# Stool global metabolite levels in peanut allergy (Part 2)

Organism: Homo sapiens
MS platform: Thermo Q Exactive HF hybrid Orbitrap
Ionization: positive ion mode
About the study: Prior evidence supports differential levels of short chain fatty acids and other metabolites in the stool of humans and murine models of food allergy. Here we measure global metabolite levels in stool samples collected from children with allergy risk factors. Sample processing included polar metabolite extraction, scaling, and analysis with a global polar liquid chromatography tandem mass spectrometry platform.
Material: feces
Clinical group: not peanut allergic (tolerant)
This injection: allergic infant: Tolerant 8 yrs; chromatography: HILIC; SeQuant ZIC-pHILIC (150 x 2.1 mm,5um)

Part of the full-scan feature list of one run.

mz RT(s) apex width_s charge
267.196 191 3.2e5 19 -
370.203 191 3.2e5 19 -
258.149 191 3.1e5 19 -
535.403 191 2.2e5 19 1
237.149 191 2.1e5 32 -
472.362 191 2.0e5 24 -
224.186 191 2.0e5 15 -
493.314 191 1.9e5 37 -
357.263 191 1.9e5 17 -
423.245 191 1.7e5 13 -
437.324 191 1.6e5 16 -
503.334 191 1.6e5 18 -
130.032 191 1.6e5 9 -
455.339 191 1.6e5 13 -
149.097 191 1.5e5 22 -
368.188 191 1.5e5 17 -
339.252 191 1.5e5 33 -
475.306 191 1.4e5 17 -
527.392 191 1.4e5 20 -
517.315 191 1.4e5 17 -
286.145 191 1.4e5 15 -
466.315 191 1.2e5 33 -
285.207 191 1.2e5 17 -
401.262 191 1.2e5 11 -
344.242 191 1.1e5 18 -
554.372 191 1.1e5 17 -
512.356 193 5.7e5 29 1
468.330 193 4.4e5 21 1
409.296 193 4.3e5 13 -
420.227 193 4.1e5 13 -
505.350 193 3.5e5 25 1
523.362 193 3.4e5 33 1
453.322 193 3.1e5 30 -
353.188 193 3.1e5 11 -
406.174 193 3.0e5 17 -
143.107 193 2.8e5 21 -
413.265 193 2.6e5 17 1
510.345 193 2.5e5 25 -
344.253 193 2.4e5 11 -
521.350 193 2.2e5 25 -
628.383 193 2.1e5 27 -
538.371 193 2.0e5 19 -
305.211 193 2.0e5 30 -
265.180 193 1.9e5 17 -
625.358 193 1.9e5 17 -
499.366 193 1.9e5 15 -
433.294 193 1.9e5 35 -
461.329 193 1.9e5 28 -
339.255 193 1.9e5 28 -
445.333 193 1.8e5 26 -
284.207 193 1.7e5 16 -
388.270 193 1.5e5 24 -
285.205 193 1.5e5 33 -
283.190 193 1.4e5 15 -
694.423 193 1.4e5 15 -
387.274 193 1.1e5 11 -
187.172 193 1.1e5 8 -
442.315 195 4.2e5 25 -
337.212 195 4.0e5 14 -
88.076 195 3.7e5 15 -
374.276 195 2.4e5 19 -
440.303 195 2.4e5 14 1
435.309 195 2.0e5 39 -
337.236 195 2.0e5 41 -
519.330 195 1.8e5 17 -
466.356 195 1.7e5 16 -
335.221 195 1.6e5 45 -
303.217 195 1.6e5 15 -
556.387 195 1.5e5 31 -
372.261 195 1.3e5 21 -
187.144 195 1.3e5 10 -
672.410 195 1.3e5 17 -
302.176 197 5.3e5 8 1
608.382 197 4.6e5 18 -
210.113 197 4.5e5 18 -
278.175 197 4.2e5 16 -
498.348 197 4.2e5 15 -
461.324 197 3.6e5 22 -
652.409 197 3.5e5 16 -
477.323 197 3.5e5 29 -
484.326 197 3.0e5 32 1
258.149 197 2.9e5 10 -
558.401 197 2.9e5 16 -
443.252 197 2.8e5 14 1
495.295 197 2.7e5 18 -
406.178 197 2.7e5 13 -
246.170 197 2.6e5 15 -
595.082 197 2.6e5 16 -
222.113 197 2.5e5 22 -
650.393 197 2.5e5 15 -
171.108 197 2.2e5 8 -
584.360 197 2.1e5 16 -
214.157 197 2.1e5 12 -
484.366 197 2.0e5 20 -
413.268 197 1.9e5 13 -
482.309 197 1.9e5 23 -
240.180 197 1.8e5 10 -
551.392 197 1.8e5 19 -
783.577 197 1.8e5 10 -
606.366 197 1.8e5 10 -
653.388 197 1.6e5 14 -
518.317 197 1.6e5 14 -
405.263 197 1.4e5 36 -
445.338 197 1.4e5 22 -
425.309 197 1.3e5 14 -
637.275 197 1.2e5 15 -
441.202 197 1.1e5 10 -
422.311 199 6.1e5 14 -
564.359 199 6.0e5 14 1
476.308 199 6.0e5 14 1
800.602 199 4.9e5 14 1
608.389 199 4.8e5 16 -
451.304 199 4.1e5 36 -
427.303 199 3.7e5 21 1
300.345 199 3.4e5 10 -
505.355 199 2.9e5 21 1
213.216 199 2.7e5 14 -
510.340 199 2.7e5 38 -
540.332 199 2.5e5 16 -
484.281 199 2.4e5 12 -
279.170 199 2.4e5 18 -
314.159 199 2.3e5 8 -
471.330 199 2.3e5 15 -
331.247 199 2.0e5 21 -
172.146 199 1.9e5 10 -
324.083 199 1.9e5 10 -
487.346 199 1.8e5 18 -
653.393 199 1.8e5 10 -
379.249 199 1.8e5 19 -
443.256 199 1.7e5 18 1
348.273 199 1.6e5 21 -
358.243 199 1.5e5 10 -
466.351 199 1.5e5 21 -
604.352 199 1.4e5 14 -
385.211 199 1.4e5 10 -
383.302 199 1.4e5 8 -
175.090 201 5.4e5 14 -
442.318 201 5.0e5 25 1
595.612 201 3.9e5 14 1
375.288 201 3.0e5 12 -
173.111 201 2.7e5 14 -
468.370 201 2.5e5 12 -
215.096 201 2.1e5 14 -
330.237 201 2.1e5 18 -
562.342 201 2.1e5 19 -
584.354 201 2.1e5 12 -
171.190 201 2.0e5 12 -
332.149 201 1.9e5 8 -
353.231 201 1.8e5 39 -
484.361 201 1.8e5 21 -
328.233 201 1.7e5 10 -
299.185 201 1.7e5 19 -
560.327 201 1.5e5 10 -
282.073 201 1.5e5 10 -
619.346 203 4.6e5 16 1
427.307 203 4.5e5 21 1
257.174 203 3.2e5 21 -
785.592 203 3.1e5 12 -
488.358 203 2.6e5 16 -
272.128 203 2.2e5 10 -
360.238 203 1.6e5 20 -
486.345 205 4.9e5 20 1
469.318 205 4.8e5 23 1
182.118 205 4.3e5 16 -
595.093 205 3.4e5 16 -
407.281 205 2.4e5 20 -
255.159 205 2.0e5 23 -
283.190 205 2.0e5 18 -
426.292 205 1.7e5 19 -
347.196 205 1.6e5 8 -
617.331 205 1.6e5 12 -
539.357 205 1.5e5 30 -
372.273 205 1.5e5 18 -
214.144 205 1.4e5 12 -
227.139 205 1.2e5 8 -
478.325 205 1.2e5 31 -
526.337 205 1.1e5 19 -
591.320 207 5.9e5 22 1
523.366 207 5.1e5 19 1
471.332 207 3.9e5 23 1
346.259 207 3.9e5 21 -
179.064 207 2.8e5 12 -
541.371 207 2.7e5 25 1
234.134 207 2.3e5 8 -
307.298 207 2.3e5 10 -
333.145 207 2.3e5 12 -
355.248 207 2.1e5 20 -
489.360 207 2.1e5 8 -
454.351 207 1.9e5 12 -
193.144 207 1.8e5 8 -
424.305 207 1.8e5 14 -
325.125 207 1.7e5 8 -
239.139 207 1.7e5 22 -
327.216 207 1.5e5 43 -
459.312 207 1.4e5 16 -
342.227 207 1.3e5 14 -
201.160 209 5.9e5 10 -
469.314 209 5.3e5 18 1
486.341 209 4.7e5 16 1
451.308 209 3.5e5 14 -
541.376 209 2.8e5 27 -
285.181 209 2.5e5 10 -
493.319 209 2.3e5 23 -
293.186 209 2.1e5 16 -
270.192 209 2.1e5 12 -
265.154 209 2.1e5 8 -
337.174 209 2.0e5 17 -
530.366 209 1.8e5 23 1
228.123 209 1.8e5 33 -
273.169 209 1.7e5 29 -
234.133 209 1.6e5 10 -
432.240 209 1.5e5 10 -
203.139 209 1.5e5 8 -
449.288 209 1.5e5 12 -
86.097 209 1.3e5 37 -
335.195 209 1.3e5 18 -
335.160 209 1.2e5 36 -
363.228 209 1.1e5 16 -
465.282 209 1.1e5 12 -
416.246 209 1.1e5 22 -
495.334 211 6.3e5 17 1
460.325 211 5.6e5 12 -
425.291 211 5.2e5 22 -
399.274 211 4.3e5 13 -
467.303 211 3.1e5 18 -
407.278 211 3.0e5 27 -
444.300 211 2.5e5 10 -
458.313 211 2.4e5 31 -
530.372 211 2.3e5 22 1
283.175 211 2.3e5 10 -
262.165 211 2.2e5 13 -
290.196 211 2.2e5 14 -
272.185 211 2.1e5 18 -
316.223 211 2.0e5 12 -
226.108 211 1.7e5 10 -
292.211 211 1.5e5 12 -
305.232 211 1.5e5 12 -
293.150 211 1.4e5 13 -
386.253 211 1.4e5 31 -
370.258 211 1.4e5 16 -
456.299 211 1.4e5 23 -
482.314 211 1.2e5 15 -
174.149 211 1.1e5 8 -
609.332 212 6.2e5 11 1
460.329 212 5.5e5 8 -
362.255 212 4.3e5 10 -
255.159 212 4.2e5 13 -
329.231 212 4.0e5 16 -
347.244 212 3.9e5 10 -
347.242 212 3.8e5 13 -
275.186 212 3.3e5 23 -
441.286 212 3.1e5 13 -
241.180 212 3.1e5 8 -
349.259 212 3.0e5 10 -
458.309 212 2.9e5 31 -
167.107 212 2.9e5 13 -
513.343 212 2.9e5 14 -
484.330 212 2.8e5 19 -
213.149 212 2.7e5 12 -
237.149 212 2.6e5 13 -
416.299 212 2.6e5 10 -
423.273 212 2.5e5 19 -
337.177 212 2.4e5 10 -
452.310 212 2.4e5 12 -
467.298 212 2.3e5 25 -
253.143 212 2.2e5 21 -
332.216 212 2.0e5 9 -
258.133 212 2.0e5 17 -
373.258 212 1.9e5 19 -
277.201 212 1.8e5 8 -
414.283 212 1.8e5 33 -
456.293 212 1.8e5 14 -
166.050 212 1.8e5 6 -
430.279 212 1.7e5 16 -
528.353 212 1.7e5 19 -
191.107 212 1.7e5 13 -
232.155 212 1.6e5 14 -
231.159 212 1.6e5 18 -
397.258 212 1.6e5 33 -
627.338 212 1.5e5 10 -
183.102 212 1.5e5 14 -
324.200 212 1.5e5 11 -
353.234 212 1.5e5 10 -
371.242 212 1.4e5 11 -
402.248 212 1.4e5 10 -
511.325 212 1.4e5 14 -
91.055 212 1.3e5 22 -
413.254 212 1.3e5 11 -
426.319 212 1.3e5 17 -
474.307 212 1.3e5 10 -
169.123 212 1.3e5 10 -
414.288 212 1.2e5 12 -
381.263 212 1.2e5 12 -
388.272 212 1.2e5 8 -
363.254 212 1.2e5 10 -
259.164 212 1.2e5 24 -
384.237 212 1.2e5 18 -
260.149 212 1.2e5 22 -
412.270 212 1.1e5 17 -
271.154 212 1.1e5 22 -
386.256 212 1.1e5 21 -
304.175 212 1.1e5 30 -
181.123 212 1.1e5 23 -
318.227 214 5.8e5 15 -
607.315 214 5.3e5 11 1
215.140 214 5.0e5 23 -
613.359 214 4.9e5 8 1
425.288 214 4.5e5 35 -
304.155 214 3.8e5 10 -
470.264 214 3.7e5 12 1
311.223 214 3.3e5 14 1
292.213 214 2.9e5 8 -
373.261 214 2.9e5 11 -
329.234 214 2.7e5 19 -
441.282 214 2.7e5 13 -
362.253 214 2.6e5 21 -
327.218 214 2.5e5 12 -
276.180 214 2.4e5 23 -
240.123 214 2.4e5 25 -
273.171 214 2.1e5 8 -
288.180 214 2.0e5 10 -
222.113 214 1.9e5 16 -
240.160 214 1.8e5 13 -
219.138 214 1.8e5 13 -
294.171 214 1.8e5 11 -
390.284 214 1.7e5 17 -
426.324 214 1.7e5 9 -
332.219 214 1.7e5 11 -
328.222 214 1.6e5 8 -
220.101 214 1.6e5 14 -
344.242 214 1.3e5 11 -
136.076 214 1.3e5 14 -
645.351 214 1.3e5 9 -
201.112 214 1.3e5 9 -
247.155 214 1.1e5 17 -
297.144 214 1.1e5 29 -
404.263 214 1.1e5 14 -
309.180 216 6.1e5 14 -
164.071 216 5.6e5 12 -
318.229 216 4.4e5 9 -
287.195 216 2.4e5 24 -
294.169 216 1.8e5 18 -
263.140 216 1.7e5 9 -
202.144 216 1.7e5 11 -
281.175 216 1.3e5 30 -
209.118 218 6.5e5 21 -
470.268 218 2.7e5 14 1
185.118 218 2.6e5 24 -
166.087 218 2.0e5 45 -
218.085 218 1.5e5 17 -
354.143 218 1.4e5 33 -
279.133 218 1.3e5 14 -
472.279 218 1.2e5 11 -
192.160 220 5.6e5 19 -
173.075 220 4.6e5 11 -
161.075 220 3.7e5 16 -
218.139 220 3.3e5 16 -
287.198 220 1.8e5 31 -
152.129 220 1.8e5 97 -
238.108 220 1.7e5 11 -
225.124 220 1.5e5 33 -
320.242 220 1.2e5 18 -
320.245 220 1.1e5 15 -
90.056 220 1.0e5 13 -
136.022 222 2.4e5 18 -
146.060 222 2.4e5 13 -
167.082 222 1.8e5 9 -
348.144 222 1.1e5 19 -
258.150 223 2.0e5 14 -
165.049 223 1.7e5 16 -
245.149 223 1.2e5 59 -
308.207 223 1.1e5 12 -
305.149 225 1.2e5 12 -
175.087 226 1.3e5 13 -
354.146 226 1.3e5 30 -
88.076 228 3.6e5 21 -
144.048 228 3.5e5 17 -
323.198 228 2.4e5 16 -
198.113 228 1.7e5 62 -
146.118 228 1.4e5 16 -
133.102 228 1.3e5 26 -
204.124 228 1.2e5 6 -
144.102 229 5.3e5 21 -
364.271 229 2.3e5 26 -
364.268 229 2.2e5 27 -
309.088 229 2.1e5 50 -
152.071 229 1.6e5 63 -
212.137 229 1.5e5 35 -
261.144 229 1.5e5 31 -
157.134 229 1.4e5 9 -
244.096 229 1.4e5 39 -
305.151 229 1.3e5 28 -
147.117 229 1.3e5 35 -
230.148 229 1.2e5 24 -
146.981 229 1.1e5 16 -
152.017 230 1.4e5 16 -
240.123 230 1.3e5 39 -
144.066 230 1.1e5 28 -
210.077 231 4.3e5 29 -
103.087 231 3.4e5 14 -
